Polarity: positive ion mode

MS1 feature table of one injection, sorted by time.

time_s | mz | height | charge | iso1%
43 | 753.860 | 3.7e1 | - | -
43 | 530.860 | 3.6e1 | - | -
43 | 130.023 | 3.6e1 | - | -
43 | 583.892 | 3.5e1 | - | -
43 | 729.828 | 3.4e1 | - | -
43 | 110.682 | 3.4e1 | - | -
43 | 568.844 | 3.3e1 | - | -
43 | 815.779 | 2.9e1 | - | -
43 | 843.811 | 2.7e1 | - | -
43 | 668.780 | 2.7e1 | - | -
43 | 827.793 | 2.4e1 | - | -
43 | 203.973 | 2.4e1 | - | -
43 | 1015.744 | 2.3e1 | - | -
43 | 156.015 | 2.3e1 | - | -
43 | 674.817 | 9.0e1 | 1 | 64
43 | 612.887 | 8.3e1 | - | -
43 | 416.869 | 7.7e1 | - | -
43 | 269.950 | 7.7e1 | - | -
43 | 296.943 | 7.2e1 | - | -
43 | 704.794 | 6.9e1 | - | -
43 | 442.873 | 5.8e1 | - | -
43 | 483.851 | 5.7e1 | - | -
43 | 496.906 | 5.2e1 | - | -
43 | 787.802 | 5.1e1 | - | -
43 | 871.818 | 5.1e1 | - | -
43 | 475.777 | 4.8e1 | - | -
43 | 512.803 | 4.4e1 | - | -
43 | 222.907 | 4.2e1 | - | -
43 | 582.894 | 4.1e1 | - | -
43 | 115.992 | 3.7e1 | - | -
43 | 123.042 | 3.6e1 | - | -
43 | 368.876 | 3.6e1 | - | -
43 | 814.784 | 3.3e1 | - | -
43 | 728.844 | 3.1e1 | - | -
43 | 928.777 | 3.1e1 | - | -
43 | 152.039 | 2.9e1 | - | -
43 | 149.956 | 2.8e1 | - | -
43 | 145.944 | 2.1e1 | - | -
44 | 613.871 | 9.4e1 | - | -
44 | 300.905 | 7.9e1 | - | -
44 | 481.855 | 7.0e1 | - | -
44 | 615.858 | 6.2e1 | - | -
44 | 285.896 | 5.7e1 | - | -
44 | 116.988 | 3.6e1 | - | -
44 | 901.775 | 3.5e1 | - | -
44 | 569.834 | 3.1e1 | - | -
44 | 844.804 | 2.4e1 | - | -
44 | 267.929 | 2.2e1 | - | -
44 | 215.914 | 8.6e1 | - | -
44 | 226.989 | 4.8e1 | - | -
44 | 117.948 | 4.7e1 | - | -
44 | 885.790 | 2.2e1 | - | -
45 | 588.811 | 4.1e1 | - | -
48 | 518.732 | 8.2e1 | - | -
48 | 460.764 | 7.0e1 | - | -
48 | 934.543 | 6.8e1 | - | -
50 | 167.024 | 6.8e1 | - | -
50 | 296.068 | 8.5e1 | - | -
50 | 294.852 | 7.5e1 | - | -
51 | 310.826 | 8.8e1 | - | -
51 | 305.137 | 7.3e1 | - | -
51 | 208.000 | 3.4e1 | - | -
51 | 131.053 | 7.1e1 | - | -
51 | 472.853 | 4.2e1 | - | -
52 | 159.076 | 8.9e1 | - | -
52 | 149.065 | 8.5e1 | - | -
52 | 120.067 | 5.5e1 | - | -
52 | 158.922 | 3.0e1 | - | -
52 | 118.086 | 8.0e1 | - | -
52 | 169.057 | 6.5e1 | - | -
52 | 298.996 | 4.6e1 | - | -
53 | 249.038 | 8.3e1 | - | -
53 | 513.113 | 4.7e1 | - | -
54 | 265.016 | 5.5e1 | - | -
55 | 111.044 | 6.2e1 | - | -
55 | 255.110 | 5.7e1 | - | -
55 | 677.181 | 5.2e1 | - | -
55 | 885.245 | 5.2e1 | - | -
55 | 204.087 | 5.0e1 | - | -
55 | 1732.548 | 3.0e1 | - | -
56 | 146.090 | 8.6e1 | - | -
56 | 690.191 | 8.2e1 | - | -
56 | 217.129 | 7.4e1 | - | -
56 | 1209.364 | 6.9e1 | - | -
56 | 268.097 | 6.6e1 | - | -
56 | 514.124 | 6.0e1 | - | -
56 | 152.058 | 5.6e1 | - | -
56 | 109.029 | 5.5e1 | - | -
56 | 1048.304 | 5.3e1 | - | -
56 | 112.051 | 5.2e1 | - | -
56 | 115.040 | 4.2e1 | - | -
56 | 1269.407 | 3.4e1 | - | -
56 | 157.013 | 3.1e1 | - | -
56 | 1043.369 | 3.0e1 | - | -
56 | 189.040 | 2.9e1 | - | -
56 | 174.077 | 7.6e1 | - | -
56 | 106.049 | 5.1e1 | - | -
56 | 926.781 | 4.8e1 | - | -
56 | 1033.316 | 3.9e1 | - | -
56 | 1098.344 | 3.5e1 | - | -
56 | 1333.418 | 2.7e1 | - | -
57 | 1750.552 | 9.6e1 | - | -
57 | 696.218 | 8.5e1 | 2 | 59
57 | 1578.979 | 7.6e1 | - | -
57 | 712.190 | 7.5e1 | 1 | 41
57 | 991.309 | 6.4e1 | - | -
57 | 867.774 | 5.5e1 | - | -
57 | 541.133 | 5.1e1 | - | -
57 | 738.153 | 9.0e1 | 1 | 76
57 | 725.194 | 8.7e1 | - | -
57 | 1408.413 | 8.7e1 | 1 | 69
57 | 643.177 | 8.5e1 | - | -
57 | 229.156 | 7.5e1 | - | -
57 | 462.186 | 6.0e1 | - | -
57 | 525.661 | 5.8e1 | - | -
57 | 576.101 | 5.7e1 | - | -
57 | 449.170 | 2.6e1 | - | -
57 | 381.550 | 2.2e1 | - | -
58 | 367.106 | 9.2e1 | - | -
58 | 134.045 | 6.5e1 | - | -
58 | 1543.360 | 6.4e1 | - | -
58 | 776.123 | 6.0e1 | - | -
58 | 1139.239 | 5.2e1 | - | -
58 | 1125.278 | 4.1e1 | - | -
58 | 354.104 | 3.7e1 | - | -
58 | 293.061 | 6.7e1 | - | -
58 | 781.161 | 5.6e1 | - | -
58 | 1123.273 | 4.7e1 | - | -
58 | 184.077 | 2.5e1 | - | -
59 | 227.017 | 8.4e1 | - | -
59 | 805.189 | 8.3e1 | 1 | 41
59 | 607.097 | 7.3e1 | - | -
59 | 1527.366 | 4.5e1 | 1 | 77
59 | 1239.195 | 3.6e1 | - | -
59 | 518.999 | 3.1e1 | - | -
59 | 843.150 | 9.3e1 | 1 | 37
59 | 797.138 | 7.4e1 | - | -
59 | 501.035 | 7.1e1 | - | -
59 | 623.065 | 6.3e1 | - | -
59 | 169.012 | 3.6e1 | - | -
59 | 1202.241 | 3.6e1 | 1 | 97
60 | 175.118 | 4.3e1 | - | -
60 | 157.010 | 3.4e1 | - | -
60 | 782.147 | 2.4e1 | - | -
60 | 845.125 | 2.3e1 | - | -
60 | 203.054 | 4.8e1 | - | -
60 | 1223.232 | 3.3e1 | - | -
60 | 1186.251 | 3.0e1 | - | -
60 | 382.303 | 2.8e1 | - | -
60 | 457.009 | 2.2e1 | - | -
60 | 1224.215 | 2.2e1 | - | -
61 | 455.012 | 3.8e1 | - | -
61 | 499.111 | 3.3e1 | - | -
61 | 1123.253 | 3.2e1 | - | -
61 | 860.124 | 3.0e1 | - | -
61 | 839.132 | 2.4e1 | - | -
61 | 799.133 | 3.4e1 | - | -
61 | 777.129 | 3.0e1 | - | -
61 | 381.776 | 2.4e1 | - | -
62 | 805.178 | 6.4e1 | - | -
62 | 325.114 | 5.4e1 | - | -
62 | 397.041 | 3.8e1 | - | -
62 | 439.035 | 2.7e1 | - | -
62 | 494.022 | 2.2e1 | - | -
62 | 1216.206 | 2.1e1 | - | -
62 | 775.127 | 3.9e1 | - | -
62 | 463.070 | 3.6e1 | - | -
62 | 432.167 | 2.6e1 | - | -
63 | 837.136 | 6.4e1 | - | -
63 | 836.128 | 5.3e1 | - | -
63 | 576.106 | 3.9e1 | - | -
63 | 120.069 | 2.1e1 | - | -
63 | 275.993 | 4.6e1 | - | -
63 | 525.166 | 4.6e1 | - | -
63 | 264.018 | 2.7e1 | - | -
64 | 577.102 | 2.5e1 | - | -
64 | 414.046 | 2.1e1 | - | -
65 | 230.992 | 2.5e1 | - | -
66 | 495.016 | 5.0e1 | - | -
66 | 134.044 | 3.4e1 | - | -
66 | 499.119 | 2.2e1 | - | -
67 | 165.056 | 4.7e1 | - | -
67 | 157.014 | 4.6e1 | - | -
67 | 843.161 | 2.2e1 | - | -
68 | 203.050 | 3.9e1 | - | -
68 | 455.097 | 2.7e1 | - | -
68 | 531.066 | 2.2e1 | - | -
68 | 265.017 | 3.6e1 | - | -
68 | 455.106 | 2.7e1 | - | -
68 | 448.172 | 2.3e1 | - | -
69 | 277.972 | 3.7e1 | - | -
69 | 134.048 | 3.1e1 | - | -
70 | 494.010 | 2.2e1 | - | -
71 | 490.175 | 3.7e1 | - | -
71 | 165.055 | 4.5e1 | - | -
72 | 127.039 | 4.1e1 | - | -
72 | 139.041 | 3.3e1 | - | -
73 | 543.124 | 4.9e1 | - | -
73 | 527.150 | 2.8e1 | - | -
74 | 147.078 | 4.7e1 | - | -
74 | 276.120 | 8.4e1 | - | -
74 | 325.042 | 7.7e1 | - | -
74 | 215.018 | 4.1e1 | - | -
74 | 490.187 | 3.0e1 | - | -
75 | 230.995 | 2.7e1 | - | -
75 | 147.076 | 4.6e1 | - | -
75 | 589.063 | 2.6e1 | - | -
75 | 115.042 | 2.2e1 | - | -
77 | 396.036 | 5.2e1 | - | -
77 | 261.051 | 4.5e1 | - | -
77 | 366.114 | 4.5e1 | - | -
77 | 448.166 | 2.7e1 | - | -
77 | 189.042 | 2.5e1 | - | -
77 | 739.165 | 2.1e1 | - | -
78 | 277.103 | 9.1e1 | - | -
78 | 277.027 | 4.1e1 | - | -
78 | 245.109 | 2.3e1 | - | -
79 | 543.123 | 7.0e1 | - | -
79 | 174.077 | 3.4e1 | - | -
79 | 145.048 | 2.3e1 | - | -
79 | 152.057 | 7.6e1 | - | -
79 | 460.203 | 6.9e1 | 1 | 28
80 | 217.132 | 7.9e1 | - | -
80 | 356.161 | 3.9e1 | - | -
80 | 115.040 | 3.1e1 | - | -
80 | 242.559 | 2.7e1 | - | -
81 | 124.040 | 4.8e1 | - | -
81 | 215.016 | 3.8e1 | - | -
83 | 230.996 | 2.5e1 | - | -
86 | 492.181 | 2.1e1 | - | -
86 | 104.052 | 4.8e1 | - | -
89 | 189.040 | 2.8e1 | - | -
89 | 440.015 | 2.7e1 | - | -
90 | 113.025 | 6.1e1 | - | -
90 | 141.017 | 4.7e1 | - | -
90 | 147.077 | 2.3e1 | - | -
90 | 588.068 | 2.1e1 | - | -
90 | 143.034 | 5.3e1 | - | -
90 | 452.986 | 3.5e1 | - | -
91 | 111.009 | 6.0e1 | - | -
91 | 125.025 | 3.6e1 | - | -
91 | 147.075 | 2.2e1 | - | -
91 | 230.988 | 5.2e1 | - | -
91 | 440.987 | 4.6e1 | - | -
91 | 175.027 | 3.0e1 | - | -
92 | 157.013 | 5.8e1 | - | -
92 | 589.071 | 4.5e1 | - | -
92 | 287.977 | 3.3e1 | - | -
92 | 189.125 | 3.2e1 | - | -
92 | 201.956 | 2.3e1 | - | -
92 | 406.140 | 5.2e1 | - | -
92 | 248.031 | 4.0e1 | - | -
93 | 338.086 | 2.6e1 | - | -
93 | 568.133 | 2.1e1 | - | -
93 | 673.178 | 5.6e1 | 1 | 25
94 | 229.155 | 7.6e1 | - | -
94 | 348.070 | 4.5e1 | - | -
94 | 113.964 | 2.1e1 | - | -
96 | 130.966 | 2.4e1 | - | -
97 | 104.109 | 3.0e1 | - | -
97 | 275.995 | 3.5e1 | - | -
97 | 158.960 | 2.4e1 | - | -
98 | 228.969 | 3.4e1 | - | -
99 | 166.060 | 3.4e1 | - | -
102 | 396.038 | 2.6e1 | - | -
104 | 113.964 | 2.1e1 | - | -
107 | 348.071 | 4.5e1 | - | -
107 | 141.962 | 3.6e1 | - | -
107 | 128.951 | 2.6e1 | - | -
108 | 121.064 | 4.0e1 | - | -
108 | 124.045 | 2.9e1 | - | -
108 | 524.190 | 4.6e1 | - | -
109 | 130.969 | 2.4e1 | - | -
109 | 696.075 | 6.1e1 | - | -
109 | 556.135 | 5.7e1 | - | -
109 | 278.569 | 2.8e1 | - | -
109 | 190.071 | 2.7e1 | - | -
109 | 290.573 | 2.3e1 | - | -
110 | 323.084 | 6.4e1 | 1 | 21
110 | 816.271 | 3.4e1 | - | -
111 | 524.197 | 6.5e1 | - | -
111 | 113.035 | 9.2e1 | - | -
111 | 113.965 | 3.0e1 | - | -
111 | 420.179 | 2.5e1 | - | -
113 | 538.124 | 8.1e1 | - | -
113 | 205.116 | 2.9e1 | - | -
113 | 538.131 | 9.0e1 | - | -
113 | 269.162 | 8.9e1 | - | -
113 | 298.566 | 7.4e1 | - | -
113 | 119.048 | 5.8e1 | - | -
113 | 261.056 | 5.0e1 | - | -
113 | 308.575 | 3.8e1 | - | -
113 | 269.564 | 2.5e1 | - | -
113 | 357.070 | 2.3e1 | - | -
114 | 408.000 | 8.1e1 | - | -
114 | 166.060 | 6.3e1 | - | -
114 | 275.564 | 5.4e1 | - | -
114 | 667.073 | 5.4e1 | - | -
114 | 219.136 | 3.9e1 | - | -
114 | 241.154 | 8.8e1 | 1 | 17
114 | 152.057 | 7.4e1 | - | -
114 | 259.044 | 7.1e1 | - | -
114 | 289.972 | 6.1e1 | - | -
115 | 260.162 | 5.2e1 | - | -
115 | 189.124 | 4.0e1 | - | -
115 | 189.956 | 3.4e1 | - | -
115 | 316.080 | 3.0e1 | - | -
115 | 213.127 | 2.3e1 | - | -
116 | 142.051 | 3.8e1 | - | -
116 | 170.045 | 7.2e1 | - | -
117 | 213.125 | 2.3e1 | - | -
118 | 133.108 | 3.9e1 | - | -
118 | 252.077 | 2.3e1 | - | -
119 | 121.064 | 7.7e1 | - | -
119 | 130.967 | 2.4e1 | - | -
120 | 137.060 | 4.8e1 | - | -
120 | 219.134 | 6.5e1 | - | -
121 | 113.962 | 2.8e1 | - | -
121 | 311.127 | 2.4e1 | - | -
122 | 191.102 | 2.6e1 | - | -
122 | 116.070 | 5.5e1 | - | -
122 | 258.148 | 4.5e1 | - | -
122 | 365.103 | 2.1e1 | - | -
123 | 288.203 | 3.7e1 | - | -
123 | 385.255 | 2.5e1 | - | -
123 | 285.101 | 2.3e1 | - | -
124 | 133.108 | 5.1e1 | - | -
124 | 137.050 | 2.3e1 | - | -
124 | 186.075 | 3.1e1 | - | -
126 | 261.140 | 4.6e1 | - | -
126 | 347.121 | 2.7e1 | - | -
127 | 335.158 | 2.2e1 | - | -
127 | 316.151 | 2.7e1 | - | -
128 | 348.077 | 2.2e1 | - | -
128 | 275.111 | 6.8e1 | - | -
129 | 307.071 | 3.0e1 | - | -
130 | 478.114 | 4.3e1 | - | -
130 | 203.141 | 3.1e1 | - | -
130 | 478.108 | 4.3e1 | - | -
130 | 230.156 | 2.5e1 | - | -
130 | 365.097 | 2.3e1 | - | -
131 | 574.126 | 2.7e1 | - | -
132 | 481.107 | 5.3e1 | - | -
133 | 141.960 | 4.2e1 | - | -
133 | 568.135 | 4.2e1 | - | -
134 | 173.080 | 2.4e1 | - | -
134 | 269.112 | 3.8e1 | - | -
134 | 150.053 | 2.6e1 | - | -
135 | 275.110 | 9.7e1 | - | -
135 | 306.047 | 4.2e1 | - | -
136 | 491.200 | 4.5e1 | - | -
136 | 160.076 | 6.3e1 | - | -
136 | 358.207 | 2.2e1 | - | -
138 | 130.968 | 4.3e1 | - | -
138 | 209.044 | 3.5e1 | - | -
140 | 189.123 | 6.0e1 | - | -
141 | 283.131 | 6.6e1 | - | -
142 | 215.140 | 4.3e1 | - | -
142 | 162.023 | 3.0e1 | - | -
142 | 297.102 | 2.1e1 | - | -
143 | 271.071 | 2.6e1 | - | -
144 | 217.157 | 8.9e1 | - | -
145 | 179.049 | 4.9e1 | - | -
145 | 128.951 | 3.9e1 | - | -
145 | 321.092 | 5.1e1 | - | -
146 | 535.126 | 3.7e1 | - | -
146 | 121.087 | 3.0e1 | - | -
146 | 328.195 | 4.6e1 | - | -
148 | 334.167 | 2.2e1 | - | -
149 | 443.164 | 2.5e1 | - | -
149 | 138.053 | 2.3e1 | - | -
150 | 286.176 | 7.5e1 | - | -
150 | 116.070 | 5.0e1 | - | -
151 | 376.172 | 2.9e1 | - | -
151 | 111.021 | 2.2e1 | - | -
152 | 219.966 | 2.6e1 | - | -
153 | 149.061 | 3.8e1 | - | -
153 | 103.057 | 3.2e1 | - | -
153 | 131.049 | 4.9e1 | - | -
153 | 107.050 | 2.3e1 | - | -
154 | 338.102 | 8.4e1 | - | -
154 | 452.170 | 5.8e1 | - | -
155 | 137.060 | 5.8e1 | - | -
155 | 141.961 | 3.5e1 | - | -
156 | 311.122 | 8.4e1 | 1 | 17
156 | 379.158 | 8.2e1 | - | -
156 | 344.081 | 6.2e1 | - | -
156 | 745.372 | 5.1e1 | - | -
156 | 375.192 | 2.4e1 | - | -
156 | 348.181 | 3.4e1 | - | -
158 | 369.999 | 5.5e1 | - | -
158 | 169.050 | 3.1e1 | - | -
159 | 405.155 | 5.0e1 | - | -
159 | 371.005 | 2.9e1 | - | -
159 | 261.042 | 7.5e1 | - | -
159 | 155.032 | 5.2e1 | - | -
159 | 382.172 | 4.9e1 | - | -
159 | 195.123 | 2.8e1 | - | -
160 | 165.052 | 3.6e1 | - | -
160 | 217.105 | 7.3e1 | - | -
